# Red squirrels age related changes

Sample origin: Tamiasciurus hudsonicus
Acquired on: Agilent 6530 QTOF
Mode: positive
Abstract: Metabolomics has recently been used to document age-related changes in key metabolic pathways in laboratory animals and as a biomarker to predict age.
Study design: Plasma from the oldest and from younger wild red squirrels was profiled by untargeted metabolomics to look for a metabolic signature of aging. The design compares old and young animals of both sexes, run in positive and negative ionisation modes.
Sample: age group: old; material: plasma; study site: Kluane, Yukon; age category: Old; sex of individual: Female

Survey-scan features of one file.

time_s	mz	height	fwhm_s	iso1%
1635	169.984	6.2e3	210	-
1637	305.019	3.2e3	62	-
1639	933.735	6.1e3	38	68
1639	827.697	7.9e3	11	58
1639	925.760	3.1e3	24	-
1640	711.570	4.0e3	17	-
1640	878.734	1.7e4	59	-
1640	671.575	1.7e4	62	-
1640	866.691	1.1e4	6	62
1640	874.733	4.2e3	14	-
1641	889.720	3.8e3	42	-
1642	909.736	1.3e4	37	56
1643	875.723	5.7e3	183	-
1643	883.767	9.3e3	182	-
1643	672.579	7.6e3	64	50
1643	159.983	6.2e3	210	-
1644	900.771	4.4e3	17	-
1644	697.587	3.9e3	64	53
1644	868.725	3.2e3	15	-
1645	601.517	3.9e3	13	48
1645	935.740	3.6e3	57	-
1645	930.782	6.5e3	196	-
1646	865.723	9.0e3	51	-
1646	864.649	5.2e3	9	-
1646	595.471	4.5e3	31	45
1646	932.780	3.0e3	71	-
1647	951.745	2.9e3	80	-
1648	676.621	4.9e3	7	48
1648	759.568	3.9e3	17	-
1648	876.788	7.0e3	41	-
1648	673.588	3.5e3	29	-
1649	834.680	6.5e3	8	66
1649	926.795	4.1e3	22	-
1649	867.732	4.0e3	9	-
1649	608.999	3.0e3	210	-
1649	889.725	2.9e3	22	-
1649	931.773	4.5e3	46	-
1649	654.639	4.0e3	8	46
1649	872.768	3.9e3	65	-
1651	898.746	1.1e4	6	-
1651	688.573	8.3e3	20	-
1651	787.611	3.7e3	29	-
1652	669.558	1.2e4	70	53
1653	573.430	4.6e3	8	42
1654	687.570	1.6e4	22	-
1655	695.696	4.6e3	8	61
1655	667.669	3.5e3	7	49
1656	604.604	1.9e4	7	43
1656	913.748	4.6e3	31	-
1658	912.748	1.1e4	46	-
1658	868.694	8.6e3	10	60
1659	759.565	4.8e3	11	-
1659	911.734	1.8e4	51	-
1659	760.582	3.8e3	77	-
1661	876.789	6.4e3	52	-
1661	305.019	2.9e3	3	-
1661	908.773	1.2e4	184	-
1661	902.783	5.8e3	22	-
1662	909.752	6.7e3	8	-
1663	915.715	7.0e3	40	-
1663	961.737	3.2e3	51	-
1664	741.554	3.3e3	15	63
1664	697.586	3.5e3	15	-
1665	916.722	4.5e3	33	67
1665	867.734	3.6e3	54	-
1665	788.612	3.2e3	28	-
1665	901.762	6.7e3	20	-
1666	158.999	3.0e3	82	-
1668	672.592	8.5e3	11	-
1668	648.631	2.0e4	7	47
1668	630.619	1.1e4	7	47
1668	909.770	4.7e3	45	-
1668	760.587	2.9e3	33	-
1669	641.529	3.1e3	10	56
1669	955.774	2.9e3	10	67
1671	141.959	1.2e4	210	-
1671	931.774	4.3e3	29	-
1671	167.068	2.9e3	51	-
1673	143.031	5.0e3	210	-
1673	916.731	3.6e3	8	-
1673	823.676	3.3e3	34	-
1674	895.735	3.8e3	39	-
1674	802.669	3.2e3	15	-
1677	896.717	3.1e3	6	-
1678	427.328	9.7e3	9	57
1678	910.621	4.4e3	7	-
1679	895.688	4.0e3	4	-
1681	305.019	3.1e3	35	-
1682	923.734	3.0e3	4	-
1682	912.782	8.1e3	19	-
1683	619.530	3.9e3	7	45
1683	955.768	3.4e3	13	-
1685	926.815	1.1e4	84	72
1686	868.730	3.0e3	27	-
1687	841.716	5.1e3	11	59
1691	688.573	1.0e4	18	33
1693	687.571	2.0e4	18	-
1693	696.595	4.1e3	23	-
1698	633.509	6.3e3	9	46
1698	856.692	4.3e3	12	-
1698	751.586	4.2e3	10	-
1700	935.735	8.0e3	56	-
1701	690.637	4.5e3	8	51
1702	668.656	6.8e3	8	50
1702	919.736	9.1e3	81	-
1703	873.698	1.3e4	82	-
1703	874.723	8.0e3	19	-
1703	950.739	3.6e3	19	-
1704	936.738	5.1e3	54	-
1706	868.738	3.4e3	65	-
1707	645.545	2.0e4	8	44
1707	605.549	3.1e3	10	-
1708	847.591	4.6e3	9	-
1708	913.792	3.4e3	43	-
1709	577.519	2.9e3	28	-
1710	636.630	1.9e4	9	48
1710	618.620	1.1e4	9	50
1710	848.594	3.4e3	8	-
1710	658.612	1.9e4	8	47
1712	951.739	3.2e3	27	-
1714	949.728	7.2e3	75	68
1714	158.012	3.0e3	135	-
1715	844.681	5.3e3	12	62
1715	717.553	3.3e3	13	56
1719	938.752	8.0e3	61	50
1719	925.772	4.2e3	37	-
1719	865.697	3.7e3	36	-
1721	937.748	1.3e4	61	-
1721	167.011	7.0e3	210	-
1722	833.612	5.0e3	8	62
1723	659.528	3.5e3	10	56
1724	735.591	9.4e3	14	53
1725	874.723	8.2e3	63	-
1725	817.711	3.8e3	11	61
1725	915.788	2.9e3	16	64
1728	601.520	4.3e3	107	-
1728	932.783	3.6e3	109	-
1729	393.298	3.2e3	168	29
1731	915.801	3.2e3	9	-
1734	603.535	6.6e3	34	38
1736	829.713	5.3e3	16	60
1739	786.605	2.9e3	41	-
1739	927.793	5.1e3	13	-
1744	924.760	3.2e3	12	-
1745	305.019	3.1e3	22	-
1746	821.661	3.3e3	35	63
1747	947.720	6.1e3	45	66
1747	884.776	5.4e3	100	-
1748	901.800	1.8e4	96	-
1750	895.737	1.0e4	66	67
1750	735.590	7.7e3	11	50
1751	894.708	3.8e3	15	-
1751	861.697	4.8e3	44	74
1754	305.018	3.0e3	6	-
1755	672.586	3.4e3	11	-
1756	914.813	4.8e3	103	72
1757	929.781	1.1e4	192	-
1760	926.775	4.6e3	14	-
1760	870.702	9.0e3	13	58
1761	926.769	4.3e3	4	-
1762	305.019	3.5e3	27	-
1762	158.998	3.0e3	17	-
1763	629.550	4.6e3	10	50
1765	928.822	1.4e4	90	-
1767	698.608	3.6e3	13	-
1768	693.561	4.6e3	49	-
1769	874.755	4.8e3	12	-
1774	695.702	3.3e3	11	-
1775	723.735	3.6e3	9	62
1777	933.732	6.3e3	36	-
1779	934.733	4.0e3	35	-
1780	875.738	4.9e3	13	-
1780	158.999	3.1e3	23	-
1780	910.759	4.0e3	36	-
1780	741.547	3.0e3	12	-
1781	685.555	3.4e3	23	-
1785	840.690	3.9e3	23	-
1786	812.655	4.3e3	22	65
1786	876.745	3.2e3	36	-
1787	917.736	3.5e3	33	-
1788	931.771	5.7e3	109	-
1788	951.744	5.8e3	22	73
1788	841.712	4.5e3	28	-
1788	953.760	4.4e3	114	61
1788	305.020	3.0e3	9	-
1790	795.630	4.4e3	22	67
1792	878.732	1.3e4	32	-
1792	74.097	4.3e3	115	-
1794	909.772	8.3e3	4	-
1794	872.765	3.4e3	33	-
1794	921.747	8.0e3	133	73
1794	873.711	6.3e3	23	-
1794	926.754	5.7e3	24	-
1794	167.068	3.1e3	90	-
1795	892.717	3.9e3	18	-
1795	932.770	3.7e3	5	-
1795	875.759	8.7e3	6	-
1798	910.023	7.6e3	7	-
